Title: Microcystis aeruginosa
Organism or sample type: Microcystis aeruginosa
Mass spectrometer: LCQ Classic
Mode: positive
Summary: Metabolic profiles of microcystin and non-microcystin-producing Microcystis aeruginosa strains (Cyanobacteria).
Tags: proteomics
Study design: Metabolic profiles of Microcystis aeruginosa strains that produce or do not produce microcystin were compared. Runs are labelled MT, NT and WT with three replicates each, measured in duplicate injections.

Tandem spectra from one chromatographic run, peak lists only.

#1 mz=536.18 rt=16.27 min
Peak m/z|Abundance
516.918|100
518.079|55
461.063|38
449.858|33
268.897|22
423.979|22
246.951|21
405.983|20
444.037|19
451.871|16

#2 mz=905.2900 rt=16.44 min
Peak m/z|Abundance
813.023|100
714.124|56
814.106|44
757.998|39
637.924|20
570.056|17
715.084|16
611.974|16
626.910|15
670.927|11

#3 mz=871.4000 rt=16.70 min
Peak m/z|Abundance
593.077|100
533.138|38
594.127|23
591.905|15
534.253|6
639.562|5
802.076|3
686.089|2
632.365|2

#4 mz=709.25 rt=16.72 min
Peak m/z|Abundance
596.060|100
552.053|80
596.975|22
553.137|11
650.842|10
469.821|10
508.936|8
517.939|8
419.172|7
407.886|5

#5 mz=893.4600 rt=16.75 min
Peak m/z|Abundance
539.190|100
614.960|63
540.212|10
824.261|9
615.919|7
613.938|7
869.759|4
582.740|4
756.642|3
651.518|3

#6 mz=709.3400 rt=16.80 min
Peak m/z|Abundance
552.059|100
595.923|51
552.988|28
596.897|16
461.973|11
575.270|7
586.273|6
491.941|6
404.859|5
517.704|4

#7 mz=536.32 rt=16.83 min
Peak m/z|Abundance
444.165|100
517.041|81
518.085|24
325.915|16
519.291|16
310.935|10
240.107|9
383.090|7
358.966|7
521.242|6

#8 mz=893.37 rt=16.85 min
Peak m/z|Abundance
539.176|100
615.056|36
614.289|25
540.150|15
875.240|11
829.098|5
582.569|5
856.971|3
622.671|3
555.022|3

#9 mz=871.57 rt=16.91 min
Peak m/z|Abundance
593.168|100
533.166|35
592.298|20
594.132|19
534.065|3
662.903|3
595.227|2

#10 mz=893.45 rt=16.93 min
Peak m/z|Abundance
539.142|100
614.723|84
616.140|25
540.257|20
547.950|18
719.999|16
756.731|13
571.110|13
627.910|10
613.438|10

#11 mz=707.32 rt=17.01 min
Peak m/z|Abundance
594.034|100
550.046|72
595.054|19
585.881|11
551.139|10
492.075|7
407.095|6
362.686|4
593.301|3

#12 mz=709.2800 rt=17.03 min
Peak m/z|Abundance
596.074|100
594.995|54
552.025|53
418.005|27
550.973|17
586.252|13
553.078|12
593.831|10
682.193|10
494.191|10

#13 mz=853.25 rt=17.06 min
Peak m/z|Abundance
761.120|100
696.207|73
740.105|42
697.179|23
741.104|17
762.123|13
835.266|12
560.114|12
825.195|12
518.010|11

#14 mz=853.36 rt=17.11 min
Peak m/z|Abundance
761.137|100
696.204|65
740.146|41
762.169|26
697.145|16
518.154|15
695.535|15
560.068|14
835.152|11
741.009|11

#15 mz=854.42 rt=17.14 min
Peak m/z|Abundance
761.161|100
762.115|50
697.124|22
742.099|20
763.171|16
740.175|13
741.156|13
560.067|11
696.060|9
698.043|9

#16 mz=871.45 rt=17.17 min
Peak m/z|Abundance
593.132|100
533.136|37
594.109|15
592.297|10
591.530|5
756.901|3
706.953|2
582.766|2

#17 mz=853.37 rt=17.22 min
Peak m/z|Abundance
761.169|100
696.201|84
740.169|52
697.200|23
762.178|22
741.164|21
518.144|11
825.159|10
560.155|10
835.102|9

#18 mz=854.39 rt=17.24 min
Peak m/z|Abundance
761.270|100
762.273|55
740.148|31
696.162|24
560.081|14
741.148|13
835.189|9
760.592|8
575.032|7
742.166|7

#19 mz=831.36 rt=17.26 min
Peak m/z|Abundance
803.116|100
813.133|67
534.986|63
652.933|55
725.163|53
562.913|47
509.959|40
588.920|34
681.035|34
738.962|30

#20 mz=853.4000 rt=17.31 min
Peak m/z|Abundance
761.199|100
696.223|71
740.108|52
762.179|26
741.147|26
697.213|20
518.023|13
560.118|13
575.094|10
825.240|9

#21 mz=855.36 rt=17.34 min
Peak m/z|Abundance
762.252|100
763.242|94
742.083|54
761.147|29
698.197|28
697.153|25
741.095|24
764.291|21
836.268|16
695.766|10

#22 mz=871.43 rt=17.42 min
Peak m/z|Abundance
593.140|100
533.144|30
592.138|12
594.156|12
534.183|3

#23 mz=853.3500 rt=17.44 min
Peak m/z|Abundance
761.118|100
696.195|70
740.055|48
762.191|30
741.152|23
697.157|21
559.991|15
518.042|14
575.157|13
677.208|11

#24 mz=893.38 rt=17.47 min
Peak m/z|Abundance
539.170|100
614.981|52
613.957|13
540.238|5
616.025|4
582.615|4
569.774|2

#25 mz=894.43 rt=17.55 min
Peak m/z|Abundance
614.983|100
539.194|86
540.165|35
615.944|20
613.938|12
583.623|4
582.362|3
538.072|2
579.773|2

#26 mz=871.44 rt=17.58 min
Peak m/z|Abundance
593.154|100
533.168|26
594.155|12
592.179|11
534.162|4

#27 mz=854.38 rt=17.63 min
Peak m/z|Abundance
761.169|100
762.216|39
740.109|32
696.180|25
741.145|23
575.082|18
560.135|18
697.123|16
698.251|12
742.027|11

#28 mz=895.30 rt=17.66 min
Peak m/z|Abundance
615.953|100
540.119|64
539.118|55
615.013|54
617.009|8
635.772|7
641.424|5
614.054|5
520.075|5
758.082|4

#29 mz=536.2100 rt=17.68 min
Peak m/z|Abundance
444.080|100
516.988|12
450.107|10
171.088|10
355.316|6
337.961|5
464.742|5
282.199|4
347.130|4
345.042|4

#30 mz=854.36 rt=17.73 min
Peak m/z|Abundance
761.207|100
762.161|45
740.155|25
697.258|21
741.189|19
696.188|18
560.106|14
698.180|10
575.094|9
763.144|9

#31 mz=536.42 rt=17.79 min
Peak m/z|Abundance
444.051|100
520.994|25
346.019|19
519.003|15
415.839|12
330.765|12
467.863|11
517.100|9
244.073|9
534.917|9

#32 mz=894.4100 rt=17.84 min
Peak m/z|Abundance
614.954|100
539.132|88
540.211|34
615.941|22
613.945|20
582.893|5
621.406|2
581.706|2

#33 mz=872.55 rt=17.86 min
Peak m/z|Abundance
593.156|100
594.200|35
534.236|12
533.182|10
592.181|5
595.255|3
535.219|2

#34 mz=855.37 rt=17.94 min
Peak m/z|Abundance
762.258|100
763.251|59
697.226|45
741.173|35
742.191|29
761.310|27
698.202|20
696.276|13
562.080|10
836.230|10

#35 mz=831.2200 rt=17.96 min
Peak m/z|Abundance
813.198|100
803.246|95
562.903|78
509.887|69
535.061|67
785.062|67
653.179|65
681.178|56
517.149|53
652.571|46

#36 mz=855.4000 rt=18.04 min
Peak m/z|Abundance
762.172|100
763.194|77
698.201|36
761.198|32
742.074|23
697.200|22
741.153|21
764.255|15
576.151|14
699.071|14

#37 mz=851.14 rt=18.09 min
Peak m/z|Abundance
738.109|100
759.138|71
739.101|27
557.996|17
608.965|15
694.184|15
670.637|12
604.094|10
760.037|8
473.943|8

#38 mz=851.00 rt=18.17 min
Peak m/z|Abundance
738.124|100
511.622|72
429.691|54
683.857|54
519.716|51
530.304|50
299.738|35
759.287|31
598.984|25
753.875|17

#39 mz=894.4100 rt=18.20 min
Peak m/z|Abundance
614.974|100
539.227|71
616.048|23
540.242|16
614.004|12
569.894|3
583.411|3
849.524|3
541.238|2
582.506|2

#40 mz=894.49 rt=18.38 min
Peak m/z|Abundance
614.940|100
539.229|98
540.206|33
615.977|22
614.033|9
582.697|6
541.197|4
538.579|4
583.818|3
581.967|2

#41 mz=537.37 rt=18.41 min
Peak m/z|Abundance
445.083|100
444.108|82
345.978|15
399.907|9
451.089|6
288.832|6
399.139|6
385.161|5
454.394|5
521.333|5

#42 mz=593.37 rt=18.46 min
Peak m/z|Abundance
533.180|100
534.204|12
575.125|4
565.305|3

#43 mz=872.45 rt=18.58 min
Peak m/z|Abundance
593.130|100
594.184|32
533.165|10
534.194|4
592.034|3

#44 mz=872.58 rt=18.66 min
Peak m/z|Abundance
593.170|100
594.167|29
533.209|8
592.230|5
534.163|4

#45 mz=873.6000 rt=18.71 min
Peak m/z|Abundance
594.208|100
593.247|59
595.192|25
534.216|10
535.224|4
533.192|4
592.245|2

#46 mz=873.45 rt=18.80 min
Peak m/z|Abundance
594.188|100
593.170|60
595.170|22
534.208|7
533.212|4

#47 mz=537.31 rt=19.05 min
Peak m/z|Abundance
444.128|100
445.137|22
521.274|10
399.136|6
326.017|5
385.088|3
400.045|3
327.118|3
293.951|2
267.009|2

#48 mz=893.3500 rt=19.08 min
Peak m/z|Abundance
539.196|100
614.973|63
614.041|14
538.473|11
540.132|4
570.112|4
587.111|3
582.808|3
574.336|2

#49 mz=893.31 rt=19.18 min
Peak m/z|Abundance
539.112|100
614.930|69
614.007|10
582.883|4
620.706|3
540.210|3
570.122|3
581.941|2

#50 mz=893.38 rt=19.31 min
Peak m/z|Abundance
539.212|100
614.981|82
613.975|14
570.187|4
835.760|4
540.135|3
615.899|3

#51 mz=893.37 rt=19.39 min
Peak m/z|Abundance
539.189|100
615.038|50
614.299|20
540.253|5
582.706|4
613.344|4
616.036|3
570.280|3

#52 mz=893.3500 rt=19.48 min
Peak m/z|Abundance
539.133|100
614.971|81
613.925|18
582.860|6
569.912|5

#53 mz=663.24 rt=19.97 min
Peak m/z|Abundance
607.077|100
550.960|51
494.980|20
606.332|7
564.327|3

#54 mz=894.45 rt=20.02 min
Peak m/z|Abundance
614.974|100
539.190|96
540.240|30
615.930|27
613.986|20
582.754|5
538.176|5
576.715|3
818.327|2

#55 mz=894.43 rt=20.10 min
Peak m/z|Abundance
614.946|100
539.183|97
615.961|44
540.240|29
614.124|16
582.817|6
538.070|4
570.102|2

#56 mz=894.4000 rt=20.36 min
Peak m/z|Abundance
614.992|100
539.213|82
540.194|22
615.984|22
614.095|13
582.471|4

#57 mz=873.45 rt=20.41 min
Peak m/z|Abundance
594.162|100
593.213|62
595.163|20
534.230|10
533.270|7
535.177|2

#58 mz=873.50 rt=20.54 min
Peak m/z|Abundance
594.199|100
593.244|65
595.225|16
534.241|12
533.234|8
592.359|3
535.230|3

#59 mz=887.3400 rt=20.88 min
Peak m/z|Abundance
591.062|100
869.080|35
609.129|33
531.057|6
608.240|4
607.117|4
559.080|2

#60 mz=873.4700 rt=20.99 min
Peak m/z|Abundance
594.178|100
593.193|68
534.227|23
595.181|21
533.288|12
592.180|5
535.241|3
